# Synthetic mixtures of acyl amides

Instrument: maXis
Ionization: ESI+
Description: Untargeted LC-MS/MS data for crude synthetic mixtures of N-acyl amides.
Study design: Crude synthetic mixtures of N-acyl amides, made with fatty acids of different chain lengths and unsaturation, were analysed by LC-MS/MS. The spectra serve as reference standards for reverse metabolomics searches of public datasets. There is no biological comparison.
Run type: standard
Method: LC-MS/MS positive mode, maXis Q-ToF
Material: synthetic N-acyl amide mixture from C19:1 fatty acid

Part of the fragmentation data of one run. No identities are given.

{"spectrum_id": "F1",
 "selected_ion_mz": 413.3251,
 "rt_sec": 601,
 "m_z": [109.0655, 121.0627, 123.0410, 163.0771, 181.0820, 184.8915, 197.0752, 209.0753, 223.1012, 249.1103, 251.0926, 255.1235, 268.1273, 277.1436, 283.1145, 413.3253],
 "intensity": [3, 5, 4, 3, 3, 3, 3, 9, 4, 3, 4, 4, 3, 3, 3, 100]}

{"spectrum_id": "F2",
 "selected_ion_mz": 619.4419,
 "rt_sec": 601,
 "m_z": [123.0416, 137.0574, 181.0845, 193.0871, 209.0805, 211.0895, 223.0967, 237.1113, 295.1546, 313.1716, 351.9622, 363.1785, 393.9702, 413.9816, 415.9748, 455.9929, 475.9837, 477.9968, 540.0064, 558.0207, 617.4545, 619.4402],
 "intensity": [7, 3, 3, 2, 4, 2, 2, 2, 2, 2, 2, 2, 3, 3, 2, 3, 2, 4, 17, 8, 4, 100]}

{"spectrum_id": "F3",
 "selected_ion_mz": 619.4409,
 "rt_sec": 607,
 "m_z": [123.0407, 181.0822, 191.0663, 193.0848, 209.0770, 211.0922, 237.0996, 293.1448, 329.1712, 393.9740, 413.9789, 415.9748, 475.9953, 487.4130, 540.0057, 558.0197, 559.4314, 559.4763, 616.5068, 617.2801, 617.4320, 619.4397],
 "intensity": [2, 2, 2, 2, 3, 2, 2, 3, 3, 2, 2, 2, 3, 2, 12, 6, 2, 2, 2, 2, 4, 100]}

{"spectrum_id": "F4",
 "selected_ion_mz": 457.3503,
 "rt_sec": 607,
 "m_z": [121.0633, 123.0409, 137.0562, 163.0704, 165.0499, 181.0838, 183.0634, 195.1013, 197.0765, 209.0793, 223.0909, 237.1073, 251.0873, 253.1067, 255.1182, 267.1222, 295.1559, 325.1602, 455.2254, 455.2722, 455.3406, 457.3501],
 "intensity": [2, 6, 4, 2, 2, 5, 2, 3, 4, 3, 3, 3, 2, 2, 3, 3, 2, 2, 3, 2, 2, 100]}

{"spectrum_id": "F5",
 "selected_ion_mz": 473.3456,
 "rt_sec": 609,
 "m_z": [123.0416, 197.0793, 209.0833, 209.1112, 251.0862, 283.1176, 311.1460, 417.3055, 471.2317, 471.3275, 471.3786, 473.3461],
 "intensity": [5, 3, 4, 2, 2, 2, 2, 2, 2, 2, 2, 100]}

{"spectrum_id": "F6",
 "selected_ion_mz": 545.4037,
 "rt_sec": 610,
 "m_z": [101.0610, 123.0413, 132.9924, 155.0677, 165.0528, 181.0822, 195.0988, 197.0803, 209.0770, 211.0929, 223.0974, 281.1427, 283.1150, 295.1514, 305.1357, 323.1493, 335.2187, 542.4189, 543.2645, 543.3947, 543.4367, 545.4017],
 "intensity": [1, 4, 2, 2, 2, 2, 2, 2, 2, 2, 3, 2, 3, 3, 2, 2, 2, 2, 2, 3, 4, 100]}

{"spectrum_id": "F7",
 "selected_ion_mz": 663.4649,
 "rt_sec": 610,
 "m_z": [123.0428, 137.0580, 165.0898, 193.0838, 197.0764, 207.1006, 209.0775, 211.0932, 237.1075, 249.1190, 251.1272, 253.1035, 305.2052, 319.1852, 329.1581, 351.1786, 367.1881, 495.2738, 601.5239, 661.4443, 661.5078, 663.4647],
 "intensity": [6, 3, 2, 6, 6, 4, 3, 2, 2, 2, 2, 3, 3, 2, 3, 2, 3, 4, 3, 6, 4, 100]}

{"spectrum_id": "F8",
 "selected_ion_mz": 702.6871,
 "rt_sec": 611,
 "m_z": [123.0429, 137.0572, 181.0840, 193.0828, 209.0791, 211.0950, 223.0906, 237.1106, 255.1220, 293.1716, 336.3265, 337.3279, 350.3387, 385.1850, 407.4027, 424.4242, 443.2258, 685.6682, 686.6645, 699.6228, 700.5548, 702.6891],
 "intensity": [5, 7, 4, 3, 5, 3, 2, 3, 3, 3, 33, 10, 6, 4, 4, 3, 2, 5, 3, 3, 3, 100]}

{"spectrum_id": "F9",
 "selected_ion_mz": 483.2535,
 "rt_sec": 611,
 "m_z": [121.0606, 123.0411, 137.0596, 165.0525, 165.0864, 179.0668, 179.1044, 181.0858, 193.0821, 193.1181, 195.1004, 197.0778, 209.0747, 209.1158, 221.1162, 225.0742, 235.1292, 237.1121, 249.1122, 253.1042, 267.1211, 481.2429],
 "intensity": [34, 100, 47, 58, 30, 40, 29, 96, 31, 27, 41, 49, 55, 27, 28, 32, 40, 81, 31, 30, 47, 55]}

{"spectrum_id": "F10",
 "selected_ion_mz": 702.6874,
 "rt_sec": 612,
 "m_z": [123.0419, 179.0667, 179.1033, 191.0691, 193.0826, 197.0773, 209.0810, 211.0941, 223.0948, 237.1091, 309.1649, 329.1600, 336.3259, 337.3276, 350.3414, 383.1728, 385.1904, 685.6666, 699.3823, 699.5340, 699.6376, 702.6877],
 "intensity": [6, 3, 3, 2, 3, 5, 5, 4, 4, 2, 3, 3, 44, 10, 3, 2, 3, 5, 3, 3, 3, 100]}

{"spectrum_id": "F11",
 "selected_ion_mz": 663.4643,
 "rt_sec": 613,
 "m_z": [123.0418, 153.0530, 167.0689, 179.0659, 181.0819, 195.1012, 197.0794, 211.0932, 223.0953, 237.1136, 267.1101, 305.1349, 325.1633, 393.1931, 495.2522, 551.3341, 661.3479, 661.4100, 661.4569, 661.4963, 661.5330, 663.4663],
 "intensity": [9, 3, 3, 3, 3, 4, 4, 4, 3, 4, 5, 3, 4, 4, 3, 3, 4, 4, 5, 4, 4, 100]}

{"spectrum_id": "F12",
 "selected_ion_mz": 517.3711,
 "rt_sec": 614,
 "m_z": [123.0399, 137.0571, 138.0627, 179.0677, 181.0818, 195.0998, 197.0780, 209.0752, 211.0968, 237.1136, 255.1199, 262.1506, 293.1385, 295.1538, 329.1535, 349.1714, 459.4110, 515.2731, 515.3593, 515.4003, 515.4442, 517.3717],
 "intensity": [5, 4, 2, 3, 4, 4, 2, 2, 2, 2, 4, 2, 2, 2, 2, 3, 2, 2, 7, 4, 12, 100]}

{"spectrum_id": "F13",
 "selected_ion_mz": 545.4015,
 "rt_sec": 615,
 "m_z": [121.0622, 123.0411, 137.0554, 181.0833, 193.0812, 197.0728, 209.0819, 223.0958, 253.1013, 263.1668, 269.1377, 277.1439, 487.3751, 542.4407, 543.3124, 543.3917, 543.4362, 543.4746, 545.4028],
 "intensity": [2, 4, 3, 3, 2, 1, 3, 2, 2, 2, 2, 1, 2, 2, 3, 4, 3, 6, 100]}

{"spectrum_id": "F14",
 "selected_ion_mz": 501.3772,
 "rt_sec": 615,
 "m_z": [95.0820, 123.0419, 137.0573, 138.0610, 153.0547, 165.0557, 177.0932, 181.0815, 197.0750, 197.1156, 223.0910, 235.1348, 237.1124, 237.1425, 251.1290, 255.1178, 295.1602, 305.1643, 319.1534, 353.1977, 499.3597, 501.3755],
 "intensity": [1, 6, 2, 1, 1, 1, 2, 3, 3, 1, 2, 1, 3, 1, 3, 2, 1, 1, 1, 1, 3, 100]}

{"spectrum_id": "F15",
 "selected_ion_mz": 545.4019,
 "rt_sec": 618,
 "m_z": [123.0427, 123.0833, 164.0836, 181.0837, 193.0833, 197.0782, 207.1057, 223.0906, 223.1320, 251.0912, 283.1191, 353.1864, 373.2448, 485.3927, 487.3669, 543.2429, 543.3395, 543.4261, 543.4749, 545.4027],
 "intensity": [4, 2, 2, 3, 2, 3, 2, 2, 1, 2, 2, 2, 1, 2, 2, 2, 2, 6, 4, 100]}

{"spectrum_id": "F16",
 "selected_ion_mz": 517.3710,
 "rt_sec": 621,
 "m_z": [123.0399, 137.0571, 169.0877, 179.0696, 181.0813, 193.0885, 195.1013, 197.0762, 211.0941, 237.1093, 255.1196, 267.1202, 271.1160, 283.1169, 293.1353, 349.1740, 459.3627, 461.3775, 515.2445, 515.3534, 515.4421, 517.3701],
 "intensity": [2, 3, 2, 2, 3, 2, 3, 3, 1, 2, 3, 1, 1, 1, 1, 1, 1, 1, 2, 7, 12, 100]}

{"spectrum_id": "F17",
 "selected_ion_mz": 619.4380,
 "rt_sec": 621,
 "m_z": [123.0409, 137.0564, 153.0525, 179.0688, 195.0980, 197.0798, 209.0789, 263.1588, 313.1641, 323.1452, 329.1537, 338.3442, 413.9803, 477.9947, 487.4083, 540.0059, 616.5024, 617.3681, 617.4240, 617.4680, 617.5137, 619.4394],
 "intensity": [4, 2, 2, 2, 2, 2, 3, 2, 2, 2, 2, 2, 2, 2, 2, 9, 2, 3, 4, 4, 3, 100]}

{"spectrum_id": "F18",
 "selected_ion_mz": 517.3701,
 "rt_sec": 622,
 "m_z": [123.0401, 137.0582, 139.0775, 165.0544, 179.0681, 179.1066, 181.0842, 196.1016, 197.0798, 237.1135, 249.1520, 251.1277, 255.1176, 271.1144, 311.1475, 333.2081, 369.1859, 515.2507, 515.2825, 515.3648, 515.4427, 517.3710],
 "intensity": [4, 4, 1, 1, 2, 2, 4, 2, 3, 3, 2, 2, 2, 2, 2, 1, 2, 2, 2, 4, 21, 100]}

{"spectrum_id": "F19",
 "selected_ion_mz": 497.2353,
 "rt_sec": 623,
 "m_z": [121.0603, 123.0411, 137.0565, 163.0739, 164.0796, 179.0679, 181.0839, 193.0827, 209.0785, 223.0936, 237.1109, 251.0898, 251.1247, 253.1058, 253.1329, 265.1056, 281.1387, 295.1564, 321.2353, 495.2459, 495.5769, 497.2371],
 "intensity": [30, 100, 25, 36, 19, 40, 44, 29, 46, 38, 66, 21, 30, 22, 21, 35, 20, 26, 20, 20, 19, 27]}

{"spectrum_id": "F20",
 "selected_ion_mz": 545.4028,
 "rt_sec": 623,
 "m_z": [123.0415, 179.0671, 181.0838, 195.1004, 197.0806, 207.0995, 209.0793, 237.1097, 239.0871, 253.1041, 279.1176, 280.1325, 325.1633, 488.3663, 543.2453, 543.3389, 543.3896, 543.4679, 545.4030],
 "intensity": [8, 2, 2, 2, 2, 2, 3, 2, 2, 1, 2, 1, 1, 1, 2, 2, 3, 2, 100]}

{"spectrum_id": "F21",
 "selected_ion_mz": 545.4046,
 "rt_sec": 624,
 "m_z": [123.0415, 137.0568, 181.0830, 193.0795, 195.1021, 197.0771, 209.0766, 223.0968, 237.1065, 239.1247, 251.0947, 267.1185, 271.1166, 275.1631, 283.1160, 311.1031, 543.2535, 543.2974, 543.3391, 543.3911, 543.4413, 545.4031],
 "intensity": [4, 4, 2, 2, 2, 2, 2, 2, 2, 2, 1, 2, 3, 2, 3, 2, 2, 2, 3, 5, 4, 100]}

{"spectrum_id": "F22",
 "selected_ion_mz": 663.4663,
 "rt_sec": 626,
 "m_z": [123.0411, 137.0580, 181.0866, 191.0689, 197.0797, 209.0797, 223.0976, 237.1117, 251.1282, 295.1533, 321.1776, 323.1476, 353.1533, 367.1625, 377.1871, 535.2886, 660.5212, 661.3364, 661.3991, 661.4475, 661.5338, 663.4655],
 "intensity": [8, 4, 3, 2, 2, 2, 3, 4, 3, 2, 3, 4, 3, 2, 4, 2, 2, 3, 3, 6, 3, 100]}

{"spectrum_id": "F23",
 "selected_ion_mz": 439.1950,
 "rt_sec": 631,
 "m_z": [121.0631, 123.0420, 137.0575, 163.0745, 177.0867, 179.0641, 181.0826, 193.0825, 195.0968, 209.0797, 211.0966, 223.0924, 235.1305, 237.1091, 251.0915, 255.1204, 265.1417, 267.1233, 293.1339, 309.1304, 351.1780, 437.2325],
 "intensity": [79, 91, 77, 38, 51, 68, 59, 100, 38, 87, 39, 45, 71, 74, 77, 57, 36, 48, 38, 47, 44, 74]}

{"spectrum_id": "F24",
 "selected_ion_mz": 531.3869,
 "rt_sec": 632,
 "m_z": [123.0425, 197.0798, 209.0791, 281.1382, 528.4484, 529.3578, 529.4593, 531.3871],
 "intensity": [3, 2, 1, 1, 1, 2, 29, 100]}

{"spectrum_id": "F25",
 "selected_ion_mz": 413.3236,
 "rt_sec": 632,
 "m_z": [121.0635, 123.0406, 165.0519, 181.0854, 195.0970, 197.0803, 209.0752, 217.1054, 223.0970, 235.1333, 237.1115, 255.1173, 281.1191, 339.1427, 411.1998, 413.3250],
 "intensity": [3, 10, 3, 3, 3, 4, 3, 2, 8, 2, 3, 6, 4, 3, 3, 100]}

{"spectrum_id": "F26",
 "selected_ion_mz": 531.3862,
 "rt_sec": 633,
 "m_z": [123.0411, 137.0566, 179.0681, 181.0835, 183.0616, 193.0850, 195.1022, 197.0780, 209.0799, 235.1305, 249.1093, 253.1010, 255.1210, 267.1187, 271.1129, 339.1802, 349.1765, 528.4544, 529.2931, 529.3804, 529.4604, 531.3867],
 "intensity": [3, 1, 1, 1, 1, 1, 1, 1, 1, 1, 1, 1, 2, 1, 2, 1, 1, 1, 1, 2, 15, 100]}

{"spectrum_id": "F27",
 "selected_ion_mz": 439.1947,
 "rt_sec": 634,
 "m_z": [121.0628, 123.0417, 163.0721, 165.0533, 177.0894, 179.0688, 181.0845, 193.0816, 197.0795, 209.0791, 211.0941, 219.0961, 235.1308, 237.1096, 249.1097, 251.0869, 251.1256, 267.1173, 295.1501, 311.1433, 381.1873, 437.2279],
 "intensity": [50, 100, 25, 28, 24, 21, 47, 40, 31, 66, 36, 26, 41, 49, 37, 25, 39, 31, 28, 22, 25, 49]}

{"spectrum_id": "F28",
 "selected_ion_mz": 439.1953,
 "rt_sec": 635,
 "m_z": [123.0416, 137.0568, 177.0880, 179.1066, 181.0817, 193.0846, 195.0988, 209.0783, 235.1307, 237.1092, 251.1278, 253.1053, 253.1412, 255.1235, 267.1201, 279.1206, 293.1352, 295.1544, 307.1547, 311.1471, 381.1846, 437.2231],
 "intensity": [100, 44, 30, 18, 35, 45, 28, 56, 32, 53, 35, 24, 22, 23, 41, 19, 21, 32, 28, 20, 18, 45]}

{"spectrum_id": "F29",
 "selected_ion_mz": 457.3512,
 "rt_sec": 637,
 "m_z": [121.0624, 123.0408, 137.0563, 181.0848, 193.0842, 195.0996, 197.0801, 209.0780, 223.0971, 237.1078, 237.1455, 253.1082, 255.1201, 261.1272, 267.1242, 269.1345, 281.1345, 295.1514, 323.1468, 455.2521, 455.3349, 457.3508],
 "intensity": [2, 6, 3, 4, 4, 2, 4, 4, 2, 3, 2, 3, 3, 2, 3, 4, 1, 2, 2, 2, 2, 100]}

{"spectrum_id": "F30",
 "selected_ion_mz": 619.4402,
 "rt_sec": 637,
 "m_z": [123.0407, 137.0581, 177.0891, 179.0686, 193.0855, 195.1003, 197.0770, 207.0999, 209.0810, 224.1019, 237.1078, 251.0935, 255.1196, 293.1371, 475.9899, 477.9862, 540.0023, 616.4968, 617.3708, 617.4241, 617.5148, 619.4410],
 "intensity": [4, 1, 1, 1, 2, 1, 1, 1, 3, 1, 1, 2, 2, 1, 2, 3, 4, 1, 2, 5, 1, 100]}

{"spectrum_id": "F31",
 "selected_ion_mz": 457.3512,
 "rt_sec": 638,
 "m_z": [123.0411, 137.0603, 163.0775, 181.0865, 183.0592, 193.0818, 195.1004, 197.0799, 207.0633, 209.0825, 209.1215, 237.1093, 265.0987, 267.1174, 269.1378, 271.1128, 281.1321, 293.1736, 309.1676, 325.1590, 455.2343, 457.3515],
 "intensity": [4, 3, 1, 3, 2, 1, 6, 3, 1, 2, 2, 3, 1, 3, 1, 1, 1, 1, 1, 2, 1, 100]}

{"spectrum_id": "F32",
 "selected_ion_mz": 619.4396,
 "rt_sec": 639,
 "m_z": [123.0425, 137.0553, 177.0884, 179.0715, 181.0828, 183.0621, 193.0863, 197.0806, 209.0807, 223.0922, 311.1501, 323.1502, 329.1588, 393.9674, 415.9738, 475.9919, 477.9902, 540.0012, 558.0169, 617.4258, 617.4888, 619.4407],
 "intensity": [2, 2, 1, 2, 2, 1, 3, 2, 2, 1, 1, 2, 2, 2, 2, 2, 2, 2, 2, 4, 2, 100]}

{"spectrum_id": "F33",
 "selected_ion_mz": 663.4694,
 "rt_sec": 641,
 "m_z": [123.0418, 137.0604, 163.0727, 166.0596, 177.0872, 181.0852, 193.0862, 209.0772, 211.0940, 223.0965, 237.1112, 253.1073, 265.1030, 293.1352, 307.1548, 309.1713, 323.1442, 325.1631, 377.2600, 661.3326, 661.4577, 663.4664],
 "intensity": [5, 2, 3, 2, 2, 5, 2, 3, 2, 4, 3, 2, 2, 2, 2, 2, 3, 2, 2, 3, 5, 100]}

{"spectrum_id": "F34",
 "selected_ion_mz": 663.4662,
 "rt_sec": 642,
 "m_z": [123.0433, 137.0583, 181.0860, 195.0995, 209.0797, 237.1089, 254.1092, 265.1015, 265.1407, 279.1204, 303.1543, 305.1757, 311.1451, 313.1657, 335.1807, 341.1614, 351.1805, 365.1554, 530.4726, 601.5058, 661.4567, 663.4678],
 "intensity": [5, 2, 3, 2, 3, 2, 2, 2, 2, 2, 3, 2, 2, 2, 2, 2, 2, 2, 2, 2, 4, 100]}

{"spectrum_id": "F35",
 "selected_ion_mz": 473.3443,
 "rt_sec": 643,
 "m_z": [123.0410, 137.0567, 179.1015, 181.0877, 183.0630, 193.0853, 195.0981, 197.0792, 209.0767, 221.1140, 223.0958, 239.0919, 269.1366, 311.1473, 471.2565, 471.3217, 473.3435],
 "intensity": [4, 2, 1, 3, 2, 2, 2, 2, 2, 2, 2, 2, 2, 2, 1, 4, 100]}

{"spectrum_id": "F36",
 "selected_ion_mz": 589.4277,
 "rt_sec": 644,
 "m_z": [123.0405, 165.0522, 181.0856, 182.0859, 193.0831, 209.0791, 223.0948, 223.1311, 237.1096, 267.1200, 283.1161, 295.1562, 297.1300, 311.1497, 343.1704, 349.1589, 459.3037, 587.2712, 587.3652, 587.4076, 587.4966, 589.4283],
 "intensity": [5, 2, 5, 2, 2, 3, 3, 2, 3, 2, 2, 3, 1, 2, 2, 2, 2, 2, 2, 3, 8, 100]}

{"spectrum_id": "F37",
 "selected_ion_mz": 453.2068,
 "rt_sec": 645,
 "m_z": [123.0411, 177.0864, 179.0658, 179.1036, 181.0781, 193.0831, 207.1316, 209.0765, 223.0932, 235.1297, 237.1122, 253.1063, 267.1224, 279.1249, 293.1368, 295.1532, 339.1487, 393.1868, 451.1943, 451.2265, 451.2646, 453.2070],
 "intensity": [98, 69, 43, 43, 47, 100, 40, 83, 85, 59, 57, 35, 45, 44, 39, 36, 39, 45, 49, 53, 38, 51]}

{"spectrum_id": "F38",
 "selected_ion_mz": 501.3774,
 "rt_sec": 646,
 "m_z": [123.0420, 137.0567, 165.0528, 177.0885, 179.0718, 181.0837, 209.0829, 221.1188, 235.1291, 237.1101, 238.1093, 239.1263, 251.1251, 255.1200, 293.1373, 295.1557, 305.1572, 309.1703, 311.1528, 425.2074, 499.2810, 501.3766],
 "intensity": [8, 3, 2, 1, 2, 3, 3, 2, 1, 3, 1, 1, 1, 2, 2, 1, 1, 2, 2, 1, 2, 100]}

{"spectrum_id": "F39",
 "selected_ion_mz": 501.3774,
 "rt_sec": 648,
 "m_z": [123.0414, 137.0574, 179.1041, 181.0824, 195.0994, 196.1075, 197.0778, 209.0790, 211.0980, 223.0913, 237.1093, 267.1213, 268.1240, 279.1528, 283.1241, 305.1419, 309.1338, 361.2176, 369.1853, 499.2552, 499.3704, 501.3769],
 "intensity": [6, 1, 1, 4, 2, 1, 2, 2, 1, 2, 3, 1, 1, 1, 1, 1, 1, 1, 2, 1, 1, 100]}

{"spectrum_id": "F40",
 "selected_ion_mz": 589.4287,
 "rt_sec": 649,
 "m_z": [123.0417, 137.0596, 181.0527, 181.0851, 193.0847, 197.1154, 207.1002, 209.0778, 211.0934, 223.0948, 251.1276, 253.1013, 255.1179, 267.1233, 325.1590, 327.1465, 335.1923, 529.4599, 587.4114, 587.4673, 587.5049, 589.4283],
 "intensity": [7, 2, 2, 4, 2, 2, 2, 3, 3, 3, 2, 3, 3, 2, 2, 2, 2, 3, 5, 5, 4, 100]}

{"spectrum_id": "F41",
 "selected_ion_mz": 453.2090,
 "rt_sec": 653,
 "m_z": [123.0402, 137.0565, 153.0500, 163.0740, 179.0677, 179.1039, 181.0843, 193.0853, 197.0770, 205.0813, 209.0765, 223.0970, 251.1262, 265.1009, 267.1253, 279.1264, 281.1305, 295.1236, 325.1617, 450.2833, 451.1969, 453.2065],
 "intensity": [65, 39, 39, 54, 47, 50, 98, 59, 43, 57, 100, 99, 49, 57, 44, 46, 38, 42, 69, 43, 73, 78]}

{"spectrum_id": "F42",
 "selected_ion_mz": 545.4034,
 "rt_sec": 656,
 "m_z": [123.0410, 165.0520, 181.0806, 193.0869, 207.1021, 209.0793, 211.0919, 219.1014, 221.1128, 223.0972, 239.1230, 255.1187, 263.0930, 267.1191, 283.1226, 325.1622, 339.1411, 349.1854, 487.4068, 543.3840, 543.4419, 545.4030],
 "intensity": [1, 3, 2, 2, 2, 4, 2, 2, 1, 3, 1, 2, 1, 2, 2, 2, 2, 1, 2, 3, 2, 100]}

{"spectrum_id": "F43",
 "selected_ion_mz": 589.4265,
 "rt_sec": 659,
 "m_z": [123.0406, 137.0556, 153.0517, 165.0515, 179.1048, 181.0814, 193.0839, 235.1302, 237.1070, 253.1073, 255.1213, 267.1136, 271.1129, 279.1206, 283.1141, 295.1489, 329.1572, 369.1871, 586.4924, 587.4128, 587.4960, 589.4264],
 "intensity": [5, 2, 2, 2, 2, 2, 3, 3, 4, 2, 3, 2, 2, 2, 2, 2, 2, 2, 2, 4, 4, 100]}

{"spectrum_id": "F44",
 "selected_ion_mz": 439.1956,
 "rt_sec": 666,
 "m_z": [121.0652, 123.0406, 137.0574, 165.0515, 179.0691, 181.0834, 183.0609, 193.0840, 195.1015, 209.0814, 221.1144, 223.0934, 237.1112, 249.1136, 251.1274, 253.1065, 253.1420, 267.1184, 291.1605, 295.1535, 381.1950, 437.2286],
 "intensity": [25, 100, 46, 25, 23, 24, 22, 46, 33, 52, 28, 23, 50, 24, 31, 28, 35, 28, 22, 42, 24, 43]}

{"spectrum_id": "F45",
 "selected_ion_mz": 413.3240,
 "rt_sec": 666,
 "m_z": [123.0415, 150.0621, 181.0839, 183.0641, 193.0815, 195.0970, 197.0770, 207.0989, 209.0790, 211.0974, 217.1033, 223.0944, 237.1136, 239.0901, 253.0960, 255.1236, 281.1285, 283.1164, 411.2025, 413.3240],
 "intensity": [11, 2, 5, 3, 2, 4, 3, 2, 7, 3, 2, 7, 3, 5, 2, 2, 2, 3, 2, 100]}

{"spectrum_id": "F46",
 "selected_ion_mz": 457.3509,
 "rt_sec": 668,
 "m_z": [121.0610, 123.0422, 137.0578, 165.0527, 181.0837, 183.0643, 193.0828, 195.0999, 197.0824, 207.1051, 209.0764, 217.0818, 237.1179, 251.1243, 255.1250, 267.1216, 295.1494, 325.1651, 403.2865, 455.1897, 455.2555, 457.3512],
 "intensity": [2, 8, 5, 2, 4, 1, 3, 2, 4, 1, 4, 2, 3, 2, 2, 4, 2, 2, 1, 2, 2, 100]}

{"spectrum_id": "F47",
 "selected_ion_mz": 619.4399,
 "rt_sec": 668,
 "m_z": [123.0416, 137.0588, 151.0724, 181.0800, 193.0835, 209.0792, 237.1102, 267.1210, 309.1280, 311.1465, 323.1517, 329.1647, 351.1719, 351.2134, 475.9945, 540.0045, 616.4111, 616.5364, 617.3239, 617.4271, 617.5463, 619.4409],
 "intensity": [1, 2, 1, 2, 1, 1, 1, 1, 1, 1, 1, 2, 2, 1, 1, 3, 1, 2, 2, 4, 1, 100]}

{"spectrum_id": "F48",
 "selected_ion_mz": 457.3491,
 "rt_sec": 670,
 "m_z": [123.0410, 137.0609, 139.0726, 165.0510, 179.0684, 179.1016, 181.0849, 197.0821, 207.0968, 209.0774, 211.0944, 223.0944, 237.1097, 253.1028, 253.1409, 255.1176, 267.1227, 281.1391, 295.1504, 455.2265, 455.3360, 457.3499],
 "intensity": [8, 3, 2, 3, 3, 2, 2, 2, 2, 3, 2, 2, 3, 2, 1, 2, 2, 2, 2, 3, 2, 100]}

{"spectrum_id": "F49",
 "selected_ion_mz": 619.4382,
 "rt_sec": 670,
 "m_z": [123.0400, 137.0594, 158.9695, 175.0329, 193.0830, 197.0765, 209.0796, 211.0929, 237.1052, 251.0893, 277.1819, 295.1534, 323.1484, 329.1631, 393.9743, 429.2205, 540.0054, 558.0084, 616.5244, 617.3186, 617.4164, 619.4380],
 "intensity": [3, 2, 1, 1, 2, 1, 2, 1, 2, 1, 1, 2, 2, 1, 1, 1, 1, 1, 1, 1, 2, 100]}

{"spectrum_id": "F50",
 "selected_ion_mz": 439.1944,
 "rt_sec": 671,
 "m_z": [121.0607, 123.0420, 137.0553, 163.0737, 179.0684, 181.0833, 193.0839, 195.0984, 197.0827, 209.0776, 223.0860, 237.1055, 251.1271, 253.1012, 255.1259, 265.1113, 267.1206, 309.1697, 311.1478, 365.2042, 381.1930, 437.2187],
 "intensity": [27, 39, 39, 37, 52, 41, 87, 32, 44, 100, 31, 73, 55, 45, 28, 31, 35, 33, 34, 27, 28, 61]}

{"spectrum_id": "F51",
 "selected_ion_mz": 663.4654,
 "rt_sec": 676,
 "m_z": [123.0398, 137.0578, 153.0542, 193.0866, 195.1006, 197.0780, 209.0769, 237.1119, 251.1273, 253.1441, 269.1429, 305.1323, 307.1542, 327.1489, 351.1847, 357.1288, 367.1728, 407.2045, 479.2311, 661.3964, 661.4801, 663.4650],
 "intensity": [2, 2, 2, 3, 2, 3, 3, 4, 2, 2, 2, 2, 2, 2, 2, 2, 2, 2, 2, 3, 2, 100]}

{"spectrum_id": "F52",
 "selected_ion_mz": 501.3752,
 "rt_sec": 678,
 "m_z": [123.0418, 137.0587, 181.0838, 183.0625, 193.0869, 195.0992, 197.0780, 223.0938, 235.1301, 237.1112, 251.1250, 253.1058, 253.1401, 255.1193, 267.1194, 277.1382, 295.1483, 305.1515, 367.1766, 445.3371, 499.2480, 501.3760],
 "intensity": [6, 2, 4, 1, 2, 3, 3, 2, 1, 2, 2, 2, 2, 2, 2, 1, 2, 1, 1, 2, 1, 100]}

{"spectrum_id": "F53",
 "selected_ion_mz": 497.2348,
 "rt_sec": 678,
 "m_z": [123.0408, 137.0579, 138.0626, 177.0892, 179.0676, 181.0815, 193.0820, 195.0975, 197.0813, 209.0804, 223.0946, 237.1095, 251.0905, 251.1270, 267.1183, 279.1172, 295.1497, 309.1339, 325.1560, 335.1814, 495.2529, 495.3211],
 "intensity": [100, 28, 28, 32, 45, 68, 49, 49, 32, 65, 38, 81, 37, 60, 44, 28, 61, 31, 29, 30, 50, 34]}

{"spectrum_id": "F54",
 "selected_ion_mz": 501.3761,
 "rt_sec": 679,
 "m_z": [123.0412, 137.0569, 163.0714, 181.0824, 183.0618, 193.0846, 195.1007, 197.0817, 209.0815, 211.0936, 223.0957, 235.1305, 237.1084, 239.0930, 253.1408, 255.1210, 267.1257, 293.1351, 295.1511, 499.2519, 499.3665, 501.3766],
 "intensity": [3, 1, 1, 4, 2, 1, 2, 2, 2, 2, 1, 2, 3, 1, 1, 2, 1, 1, 1, 1, 2, 100]}

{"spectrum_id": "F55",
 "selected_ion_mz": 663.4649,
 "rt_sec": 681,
 "m_z": [123.0410, 137.0563, 165.0545, 181.0856, 195.0984, 197.0797, 209.0790, 210.0832, 223.0933, 237.1125, 239.0851, 255.1223, 277.1281, 293.1718, 311.2953, 323.1527, 345.1675, 557.4598, 595.5117, 661.4324, 661.5081, 663.4651],
 "intensity": [3, 2, 2, 4, 2, 3, 4, 2, 2, 3, 2, 3, 2, 3, 2, 2, 2, 2, 2, 3, 2, 100]}

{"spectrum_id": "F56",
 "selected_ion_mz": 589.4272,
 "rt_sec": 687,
 "m_z": [123.0407, 137.0570, 193.0837, 195.0983, 197.0761, 221.1165, 251.1224, 255.1217, 265.1045, 295.1565, 329.1591, 333.1303, 339.1360, 381.1969, 383.2080, 385.1900, 587.2734, 587.3056, 587.3964, 587.5016, 587.5460, 589.4279],
 "intensity": [5, 3, 4, 3, 2, 2, 2, 2, 2, 2, 2, 2, 2, 2, 2, 2, 2, 3, 3, 4, 3, 100]}

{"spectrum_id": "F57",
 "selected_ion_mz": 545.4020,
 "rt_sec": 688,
 "m_z": [123.0419, 163.0759, 177.0867, 181.0829, 194.0927, 195.0984, 197.0783, 209.0809, 223.0940, 247.1670, 267.1175, 279.1229, 305.1740, 307.1520, 309.1647, 313.1588, 353.1545, 487.3594, 543.2791, 543.3869, 543.4406, 545.4024],
 "intensity": [3, 1, 1, 4, 1, 2, 3, 4, 2, 1, 2, 1, 1, 1, 1, 1, 1, 1, 2, 1, 3, 100]}

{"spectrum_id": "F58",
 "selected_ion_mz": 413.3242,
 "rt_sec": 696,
 "m_z": [123.0419, 137.0562, 163.0732, 181.0854, 193.0828, 197.0787, 209.0797, 219.1357, 223.0961, 225.1142, 239.0844, 279.1595, 281.1391, 283.1182, 295.1521, 411.2672, 413.3245],
 "intensity": [6, 3, 2, 2, 3, 4, 9, 2, 4, 2, 2, 2, 3, 3, 2, 2, 100]}

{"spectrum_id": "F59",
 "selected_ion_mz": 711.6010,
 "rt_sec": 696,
 "m_z": [123.0419, 137.0603, 181.0824, 197.0791, 235.1378, 237.1108, 253.1035, 255.1219, 279.1567, 309.1308, 311.1512, 353.1951, 387.3346, 388.3229, 409.2144, 416.3212, 433.3421, 434.3438, 708.4976, 709.3840, 709.4935, 711.6024],
 "intensity": [2, 1, 2, 1, 1, 2, 1, 2, 1, 1, 1, 1, 5, 3, 1, 1, 6, 2, 5, 1, 2, 100]}

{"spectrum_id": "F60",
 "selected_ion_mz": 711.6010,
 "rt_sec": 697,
 "m_z": [123.0422, 137.0565, 138.0654, 179.0699, 181.0800, 209.0730, 237.1109, 255.1194, 309.1640, 329.1623, 387.3366, 388.3252, 389.3267, 416.3178, 433.3423, 434.3460, 708.4902, 709.4852, 711.6008],
 "intensity": [1, 1, 1, 1, 1, 1, 1, 1, 1, 1, 5, 2, 1, 1, 5, 2, 4, 1, 100]}

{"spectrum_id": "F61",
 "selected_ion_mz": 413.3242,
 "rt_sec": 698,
 "m_z": [123.0416, 163.0723, 179.0681, 195.1033, 197.0792, 209.0784, 211.0910, 221.0768, 223.0964, 237.1084, 253.1078, 255.1239, 268.1242, 281.1006, 411.1893, 413.3230],
 "intensity": [4, 3, 4, 2, 3, 4, 3, 2, 4, 2, 4, 2, 2, 2, 3, 100]}

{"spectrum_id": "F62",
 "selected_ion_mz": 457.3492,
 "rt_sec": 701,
 "m_z": [121.0614, 123.0411, 137.0571, 179.0663, 179.1052, 183.0619, 193.0809, 195.0993, 197.0780, 209.0771, 221.1141, 237.1089, 255.1198, 261.1252, 268.1251, 269.1384, 283.1134, 295.1499, 325.1638, 455.2945, 455.3340, 457.3492],
 "intensity": [2, 9, 3, 1, 2, 2, 2, 2, 3, 5, 2, 2, 5, 1, 2, 2, 2, 2, 2, 2, 3, 100]}

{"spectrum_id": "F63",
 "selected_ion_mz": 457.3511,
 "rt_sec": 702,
 "m_z": [123.0410, 137.0588, 175.0310, 179.0671, 181.0850, 183.0605, 193.0835, 195.1013, 197.0824, 209.0766, 211.1294, 237.1102, 253.1394, 255.1223, 261.1376, 267.1196, 269.1336, 365.1918, 401.3060, 457.3500],
 "intensity": [3, 1, 1, 1, 4, 1, 1, 2, 2, 1, 1, 2, 2, 2, 1, 2, 1, 1, 1, 100]}
